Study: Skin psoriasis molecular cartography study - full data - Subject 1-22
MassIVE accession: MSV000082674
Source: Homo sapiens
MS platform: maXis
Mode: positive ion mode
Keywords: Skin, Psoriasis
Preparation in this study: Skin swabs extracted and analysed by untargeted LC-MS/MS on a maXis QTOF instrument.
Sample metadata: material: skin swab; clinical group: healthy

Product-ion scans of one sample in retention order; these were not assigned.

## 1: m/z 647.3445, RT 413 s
[87.0421, 14], [89.0538, 12], [90.9757, 11], [95.0836, 13], [113.0641, 9], [117.0914, 10], [124.0829, 14], [127.1050, 12], [131.0757, 13], [133.0896, 35], [175.1351, 9], [177.1077, 11], [184.0787, 9], [190.1191, 10], [193.1507, 13], [239.0892, 15], [264.1326, 10], [283.1761, 14], [347.2539, 11], [349.1807, 13], [367.1859, 11], [385.2771, 11], [389.2765, 12], [437.0318, 11], [527.3953, 57], [528.3951, 20], [528.4120, 26], [543.4151, 12], [567.3797, 18], [568.3898, 11], [587.5413, 10], [626.1740, 12], [644.0010, 19], [645.3892, 16], [645.4323, 11], [647.3404, 1000]

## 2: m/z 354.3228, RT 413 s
[87.0227, 69], [99.0623, 233], [101.0367, 83], [103.0574, 111], [113.0754, 63], [131.0850, 118], [135.0762, 57], [147.0855, 146], [153.0973, 73], [153.1614, 73], [164.8758, 66], [169.1408, 77], [179.1434, 58], [181.0762, 35], [230.1380, 93], [245.2171, 58], [281.2384, 61], [289.2550, 77], [291.1879, 83], [295.2861, 52], [313.2338, 74], [313.2896, 149], [314.2938, 54], [331.2986, 1000], [332.3080, 57], [339.2871, 67], [349.3251, 143], [352.1883, 66]

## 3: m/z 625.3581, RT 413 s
[89.0557, 24], [115.0688, 26], [177.1162, 26], [220.0266, 29], [224.9235, 26], [227.9276, 51], [227.9844, 26], [228.9115, 22], [229.9153, 23], [239.9510, 24], [244.9194, 33], [246.9270, 69], [247.9445, 26], [251.1151, 21], [254.9240, 23], [289.9443, 39], [308.9646, 22], [309.9575, 28], [331.9510, 70], [374.9923, 22], [419.3239, 22], [455.9890, 37], [457.9763, 22], [475.9934, 24], [541.0173, 26], [545.4048, 1000], [545.9755, 22], [546.3464, 23], [546.4066, 490], [547.4108, 114], [570.9713, 25], [573.3590, 27], [582.3514, 26], [605.3853, 22], [622.0338, 473], [623.0305, 177]

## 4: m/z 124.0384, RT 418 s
[123.0953, 79], [123.1229, 135], [124.0385, 332], [124.0858, 1000]

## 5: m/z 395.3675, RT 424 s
[81.0725, 297], [113.0965, 529], [133.1037, 1000], [139.1494, 303], [145.1017, 445], [159.1134, 361], [175.1383, 452], [179.1802, 335], [185.9281, 213], [213.1556, 232], [226.8661, 490], [240.0981, 245], [261.2564, 355], [289.2904, 245], [309.2001, 400]

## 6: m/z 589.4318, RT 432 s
[117.0899, 17], [133.0836, 29], [134.0938, 17], [154.0156, 16], [173.9986, 20], [177.1115, 15], [197.1320, 19], [227.1744, 17], [253.1755, 13], [253.2018, 18], [270.2792, 15], [282.1760, 28], [291.1553, 13], [295.1499, 14], [333.2480, 24], [357.2063, 17], [393.2064, 17], [411.3602, 245], [411.4109, 22], [412.3641, 48], [427.3397, 13], [429.3673, 21], [443.2565, 16], [489.9128, 20], [508.2899, 17], [511.3262, 22], [511.4403, 20], [529.2802, 25], [539.2157, 17], [553.3967, 19], [568.4457, 14], [586.5079, 22], [587.4013, 35], [587.4920, 24], [587.5455, 32], [589.4285, 1000]

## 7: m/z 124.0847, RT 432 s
[123.0885, 22], [124.0357, 164], [124.0864, 1000]

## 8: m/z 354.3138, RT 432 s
[79.0203, 77], [89.0403, 113], [95.0150, 106], [95.0277, 70], [99.0605, 93], [114.0809, 69], [115.0509, 84], [117.0734, 64], [127.1498, 100], [131.0891, 114], [132.0845, 81], [147.0845, 96], [185.0755, 87], [230.1416, 117], [261.2200, 91], [263.1573, 64], [273.2234, 50], [311.2791, 77], [313.2950, 213], [314.2881, 97], [331.2977, 1000], [332.3006, 90], [349.3242, 96], [350.3152, 83]

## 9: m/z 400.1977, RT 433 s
[123.0850, 268], [127.0731, 311], [128.0163, 173], [159.9829, 248], [161.0993, 205], [161.9726, 268], [211.0142, 150], [215.9877, 272], [287.1140, 154], [296.2878, 476], [311.1759, 213], [319.1626, 189], [321.1638, 150], [365.3285, 154], [380.3903, 228], [382.3447, 157], [400.2029, 1000]

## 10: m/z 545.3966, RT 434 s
[140.0626, 39], [175.1349, 35], [195.1179, 29], [199.1249, 43], [213.0366, 26], [225.1112, 10], [239.1525, 34], [248.2023, 33], [255.2617, 28], [255.2823, 40], [257.1396, 28], [277.1453, 26], [283.2603, 38], [300.0635, 15], [307.2560, 34], [308.7589, 8], [321.0955, 32], [375.2546, 33], [425.7654, 22], [441.2773, 24], [442.2411, 27], [449.3806, 83], [450.3847, 41], [452.3936, 24], [453.2049, 17], [465.3682, 22], [466.4113, 128], [467.4032, 34], [469.4466, 21], [489.7145, 10], [491.3742, 15], [542.3096, 26], [542.4274, 38], [545.4027, 1000]

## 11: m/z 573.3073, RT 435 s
[162.0570, 57], [164.1008, 26], [173.1128, 31], [214.8360, 39], [220.1725, 46], [227.1130, 36], [235.1284, 35], [255.2021, 45], [279.2097, 26], [283.1741, 52], [284.1898, 44], [305.1432, 25], [428.3570, 33], [449.3908, 49], [451.3184, 17], [453.3525, 62], [493.3472, 84], [493.4153, 100], [494.3442, 57], [494.4148, 37], [495.4280, 49], [511.4333, 36], [542.2883, 21], [571.2976, 39], [571.4238, 20], [573.3013, 1000]

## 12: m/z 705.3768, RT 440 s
[113.0612, 18], [175.1499, 16], [176.1291, 23], [206.1957, 12], [215.0071, 13], [265.1612, 16], [295.1395, 12], [300.7402, 17], [309.1324, 16], [309.1910, 12], [331.1665, 17], [376.2234, 19], [379.2514, 16], [381.3029, 12], [385.2553, 24], [386.2409, 22], [408.3242, 15], [417.2298, 15], [431.3196, 16], [449.3849, 12], [450.2820, 15], [453.3539, 14], [497.3705, 19], [538.4210, 18], [585.4319, 159], [586.4362, 24], [587.4291, 21], [625.4847, 50], [626.4819, 40], [635.3834, 14], [655.3457, 12], [672.4648, 15], [685.3917, 14], [702.4023, 13], [703.3578, 12], [705.3831, 1000]

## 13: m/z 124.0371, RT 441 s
[124.0354, 161], [124.0873, 1000], [124.4482, 14]

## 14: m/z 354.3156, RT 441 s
[95.0167, 31], [96.0226, 33], [99.0590, 65], [113.0732, 69], [115.0558, 39], [117.0710, 151], [131.0878, 140], [149.0963, 51], [159.1194, 56], [187.1485, 56], [193.0794, 31], [211.0004, 63], [230.1356, 47], [275.1578, 50], [293.2733, 46], [313.2867, 161], [314.3015, 23], [331.3027, 1000], [332.3056, 202], [332.7433, 54], [336.3286, 54], [349.3115, 160], [354.3192, 550]

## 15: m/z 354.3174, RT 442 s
[95.0153, 61], [97.0460, 105], [97.0949, 36], [103.0522, 60], [113.0771, 33], [120.8919, 25], [128.0928, 51], [131.0861, 54], [147.0746, 59], [169.1366, 36], [181.1970, 35], [183.0622, 55], [289.2508, 27], [293.2668, 54], [295.2827, 37], [297.2810, 42], [306.2830, 48], [313.2222, 58], [313.2914, 117], [322.1188, 61], [329.2836, 26], [331.3040, 1000], [332.2929, 102], [332.3259, 64], [337.3008, 27], [349.3116, 64], [354.3215, 697]

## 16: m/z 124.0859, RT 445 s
[113.9601, 38], [124.0867, 1000]

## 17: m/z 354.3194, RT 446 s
[98.9822, 38], [99.0659, 91], [111.1151, 52], [117.0726, 67], [131.0874, 204], [132.0843, 29], [135.0852, 47], [153.1050, 54], [185.1481, 40], [230.1438, 40], [245.2293, 40], [247.2223, 34], [251.2780, 36], [254.1457, 23], [293.2778, 24], [313.2874, 115], [314.2928, 59], [315.2882, 21], [322.9575, 28], [331.3005, 1000], [332.3059, 399], [333.3069, 36], [349.2768, 42], [349.3134, 97], [350.3293, 25], [351.3197, 35], [354.3162, 800]

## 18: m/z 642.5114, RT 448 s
[89.0606, 79], [97.0662, 80], [123.1160, 111], [125.1342, 120], [133.0843, 94], [134.0836, 82], [153.0862, 65], [161.1035, 99], [166.1056, 94], [173.1234, 109], [177.1112, 250], [186.2088, 76], [189.1117, 65], [207.0944, 100], [211.2470, 96], [240.1954, 70], [261.2718, 99], [274.1949, 97], [317.1779, 59], [326.2964, 73], [341.1599, 67], [356.1835, 62], [371.2493, 76], [377.2224, 80], [391.3030, 79], [401.2054, 83], [419.3505, 88], [437.3351, 65], [453.3378, 74], [454.3432, 106], [504.3422, 64], [597.1760, 68], [625.4792, 261], [626.4886, 105], [636.9884, 96], [642.5062, 1000]

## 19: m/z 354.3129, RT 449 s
[99.0591, 47], [117.0696, 49], [123.0628, 39], [125.1335, 35], [131.0889, 88], [138.0624, 41], [154.1314, 25], [165.0877, 44], [168.1805, 24], [174.0965, 37], [177.1313, 35], [184.0751, 25], [216.9189, 23], [230.1370, 37], [242.9675, 28], [245.2108, 21], [251.2192, 32], [259.2201, 32], [277.2889, 28], [293.1948, 21], [303.1400, 21], [313.2935, 208], [314.2961, 56], [329.2932, 41], [331.3012, 1000], [332.3040, 319], [332.7746, 20], [333.2868, 27], [333.3161, 48], [334.3048, 42], [335.2878, 39], [349.3137, 159], [350.3083, 37]

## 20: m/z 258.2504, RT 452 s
[81.0717, 71], [89.0610, 124], [97.0664, 130], [101.0551, 63], [104.0809, 88], [117.0894, 304], [149.1265, 67], [159.1369, 71], [167.1344, 67], [177.1598, 56], [187.1729, 37], [199.0698, 59], [199.1456, 74], [201.1886, 73], [202.1776, 45], [215.1810, 67], [216.0827, 39], [237.2180, 44], [238.2257, 61], [258.2506, 1000]

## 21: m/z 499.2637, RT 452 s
[109.1015, 87], [124.0866, 106], [153.1266, 105], [158.1073, 81], [209.0838, 79], [229.1006, 79], [249.1914, 114], [297.0299, 87], [362.1737, 84], [365.1866, 91], [403.2420, 68], [405.0321, 24], [409.2943, 58], [447.1087, 27], [481.3562, 58], [496.4231, 74], [497.0686, 59], [499.2646, 1000]

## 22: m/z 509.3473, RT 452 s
[90.0633, 70], [110.1052, 95], [139.0790, 84], [176.9656, 111], [178.1188, 121], [179.0713, 82], [224.0817, 73], [226.1198, 23], [237.1137, 100], [237.1574, 66], [240.9525, 73], [251.1234, 59], [255.2617, 114], [266.1723, 62], [283.1727, 202], [299.2071, 62], [299.2911, 139], [306.1578, 89], [313.2677, 61], [343.3181, 75], [367.2206, 48], [405.2031, 43], [426.2822, 82], [449.1628, 70], [469.3179, 54], [478.4998, 34], [491.4510, 39], [493.4095, 977], [493.9249, 48], [494.1969, 20], [494.4121, 123], [495.4095, 70], [495.8661, 30], [507.3141, 59], [507.3564, 262], [509.3470, 1000]

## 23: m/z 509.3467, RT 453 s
[123.0763, 9], [133.0898, 43], [177.1089, 42], [221.1359, 39], [227.1207, 16], [283.1497, 27], [283.1875, 44], [313.2772, 39], [447.3595, 26], [451.1325, 14], [451.3426, 35], [471.3397, 15], [472.8620, 12], [476.4826, 19], [491.3579, 25], [493.3016, 11], [493.4130, 143], [494.4163, 49], [496.8376, 9], [506.3430, 43], [507.1154, 26], [507.3250, 96], [507.3667, 79], [509.3438, 1000]

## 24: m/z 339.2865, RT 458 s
[245.0188, 90], [321.3049, 65], [323.3331, 108], [339.2845, 1000]

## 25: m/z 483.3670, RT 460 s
[135.0786, 56], [163.1136, 85], [171.0992, 56], [189.1073, 111], [221.2281, 28], [226.1465, 17], [227.1232, 123], [230.0982, 20], [237.1074, 51], [241.1427, 41], [283.1100, 63], [339.2971, 46], [356.2588, 30], [361.2012, 26], [423.2297, 54], [424.3240, 36], [464.4184, 38], [465.3417, 38], [467.3774, 53], [481.2580, 35], [481.3622, 201], [483.3680, 1000]

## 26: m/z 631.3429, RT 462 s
[103.0495, 52], [132.1033, 49], [155.1083, 40], [159.0776, 42], [162.1361, 34], [167.1142, 42], [187.0916, 39], [217.0304, 45], [243.1222, 30], [245.1490, 43], [253.1892, 37], [307.2069, 26], [317.1614, 34], [318.1731, 25], [319.1804, 35], [351.1758, 30], [358.2479, 36], [374.1528, 29], [419.2371, 30], [420.3370, 34], [431.2584, 27], [439.3486, 39], [449.2584, 40], [455.3494, 29], [502.9995, 19], [511.3959, 166], [512.4156, 53], [513.4224, 56], [539.2390, 25], [551.3916, 45], [551.4492, 36], [573.3209, 21], [599.3735, 26], [614.4594, 27], [628.5863, 33], [631.3463, 1000]

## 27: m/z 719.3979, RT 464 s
[113.0547, 17], [117.0910, 14], [119.0875, 19], [161.1161, 22], [166.0853, 14], [168.0331, 12], [177.1053, 16], [183.1021, 13], [225.0651, 12], [233.1460, 20], [233.1723, 26], [258.1970, 14], [265.1051, 16], [283.1721, 13], [311.3036, 24], [314.2504, 14], [321.2508, 12], [331.2549, 16], [344.2176, 16], [353.2066, 15], [359.1718, 14], [428.2981, 16], [438.2019, 16], [472.3076, 13], [599.4497, 84], [599.8389, 14], [600.4466, 29], [601.4789, 14], [619.4619, 14], [657.4883, 13], [663.4791, 12], [703.4137, 21], [714.0963, 12], [717.4425, 15], [717.5029, 12], [719.3994, 1000]

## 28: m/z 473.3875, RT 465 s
[173.1263, 88], [190.1703, 102], [217.1416, 333], [218.1503, 126], [240.2358, 116], [313.2784, 209], [314.2784, 253], [331.2688, 60], [445.2896, 98], [455.3673, 1000], [456.3728, 90], [456.4810, 56], [471.2332, 76], [471.3131, 98], [471.3728, 129]

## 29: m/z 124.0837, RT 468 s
[123.0946, 42], [124.0345, 158], [124.0860, 1000], [124.2858, 12], [124.4045, 20]

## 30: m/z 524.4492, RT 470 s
[96.0523, 182], [123.0429, 172], [147.1176, 249], [168.0360, 127], [173.1155, 238], [177.1098, 169], [177.1692, 151], [197.1163, 138], [223.0893, 206], [224.0948, 98], [242.0900, 106], [253.1406, 159], [269.1323, 214], [270.3107, 196], [280.6952, 156], [283.1697, 209], [284.1726, 106], [285.2234, 138], [299.2077, 180], [301.2222, 159], [305.2107, 101], [311.2884, 151], [313.3149, 138], [314.3096, 209], [329.2466, 204], [339.2883, 103], [358.3325, 111], [380.9887, 172], [392.9977, 124], [507.4195, 1000], [507.4709, 122], [508.4265, 405], [521.3552, 307], [522.3766, 315], [522.5903, 741], [524.4565, 894]

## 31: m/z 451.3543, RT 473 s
[95.0856, 151], [109.0972, 192], [111.0789, 156], [150.1372, 140], [157.0692, 203], [169.0867, 217], [173.1304, 151], [178.1629, 106], [186.1350, 120], [187.1481, 302], [191.1801, 433], [193.1213, 97], [201.1556, 214], [203.1669, 172], [205.1972, 364], [213.1645, 86], [215.1761, 108], [218.2054, 205], [227.1358, 167], [239.1611, 122], [241.1932, 122], [257.1581, 108], [260.2536, 113], [261.1930, 194], [283.2621, 149], [307.2697, 111], [310.0335, 212], [311.2902, 88], [323.1795, 88], [359.1977, 88], [391.3387, 323], [393.3282, 88], [423.2969, 79], [433.3188, 120], [449.3296, 135], [451.3607, 1000]

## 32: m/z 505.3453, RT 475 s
[97.1012, 53], [133.0851, 77], [152.1203, 39], [205.0883, 69], [209.1072, 53], [211.1405, 45], [233.1197, 32], [247.9646, 43], [249.1080, 106], [281.1297, 36], [283.1785, 32], [288.1890, 61], [320.0992, 47], [331.2812, 47], [378.2207, 56], [379.2787, 57], [387.3000, 62], [406.0432, 22], [461.3604, 41], [467.3538, 56], [485.3153, 38], [486.2581, 32], [489.2777, 51], [489.3514, 37], [503.2693, 35], [503.3282, 109], [505.3484, 1000]

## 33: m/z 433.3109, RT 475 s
[79.0528, 170], [172.9967, 107], [215.1383, 657], [227.1293, 210], [330.2505, 127], [333.1414, 183], [377.2712, 137], [388.1927, 127], [395.3616, 303], [409.2864, 113], [409.8901, 70], [417.2867, 37], [419.3875, 57], [433.3073, 1000]

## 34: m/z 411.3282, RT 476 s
[109.0631, 67], [175.1414, 62], [193.1588, 1000], [194.1560, 65], [197.0783, 64], [217.0524, 64], [252.9954, 96], [266.9656, 57], [267.2602, 62], [353.1968, 43], [393.3514, 53], [394.3419, 22], [409.3447, 47], [411.3317, 212]

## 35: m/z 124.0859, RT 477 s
[83.2551, 43], [124.0863, 1000]

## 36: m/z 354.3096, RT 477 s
[90.9775, 49], [95.0220, 58], [95.0858, 60], [99.0627, 46], [101.0407, 74], [113.0753, 96], [114.0817, 60], [117.0692, 59], [129.0722, 36], [139.1496, 59], [147.0722, 38], [149.0973, 47], [152.0051, 34], [159.1159, 47], [180.9352, 27], [201.1690, 41], [209.0817, 24], [214.1078, 31], [223.1780, 48], [245.2183, 32], [253.2876, 45], [257.2347, 42], [309.1289, 33], [313.2917, 185], [331.3011, 1000], [332.3027, 360], [349.3145, 49]

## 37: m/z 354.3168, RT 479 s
[89.0401, 39], [95.0191, 59], [97.0461, 26], [97.1005, 31], [99.0666, 32], [101.0353, 41], [101.0580, 38], [103.0559, 21], [115.0613, 22], [117.0696, 55], [127.0972, 29], [141.1095, 29], [146.1080, 26], [153.0947, 53], [183.1597, 33], [185.1703, 20], [214.1114, 24], [227.1779, 23], [231.1219, 30], [245.2345, 24], [253.2858, 22], [269.2419, 25], [295.2837, 23], [297.2823, 38], [313.2948, 216], [331.2545, 24], [331.2992, 1000], [332.3020, 260], [349.3078, 86], [350.3354, 21], [354.3179, 898]

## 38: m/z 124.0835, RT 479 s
[123.0901, 54], [124.0384, 126], [124.0864, 1000]

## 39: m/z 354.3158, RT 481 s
[79.0169, 36], [85.1028, 28], [89.0421, 28], [95.0130, 29], [97.0431, 24], [99.0598, 82], [103.0572, 21], [107.0487, 31], [117.0721, 45], [121.0615, 21], [123.0708, 33], [125.1388, 22], [131.0880, 66], [147.0876, 61], [148.0836, 24], [149.0805, 21], [163.1120, 29], [168.1232, 21], [171.1132, 23], [211.2423, 27], [217.1960, 24], [221.2210, 26], [230.2011, 20], [257.2323, 29], [272.1469, 26], [285.2535, 23], [313.2928, 239], [314.2910, 35], [315.2854, 45], [329.2798, 26], [331.3011, 835], [332.3061, 224], [333.3012, 57], [336.1753, 21], [349.3123, 42], [354.3166, 1000]

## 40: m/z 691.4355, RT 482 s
[117.0880, 59], [119.0824, 63], [151.1019, 62], [169.0461, 41], [177.1285, 38], [197.1255, 84], [209.0763, 171], [210.0791, 45], [211.0870, 35], [226.1242, 43], [251.1191, 61], [309.2082, 36], [309.2913, 34], [319.2238, 39], [391.2175, 40], [397.1929, 45], [409.2559, 58], [425.3398, 36], [435.2097, 44], [436.2238, 63], [483.3697, 81], [489.3170, 36], [503.3349, 49], [504.3081, 43], [506.3463, 35], [517.3318, 66], [563.3785, 46], [577.4241, 46], [629.3292, 43], [671.4628, 36], [675.7222, 36], [687.9595, 70], [689.3915, 36], [689.4619, 118], [689.5003, 98], [691.4402, 1000]
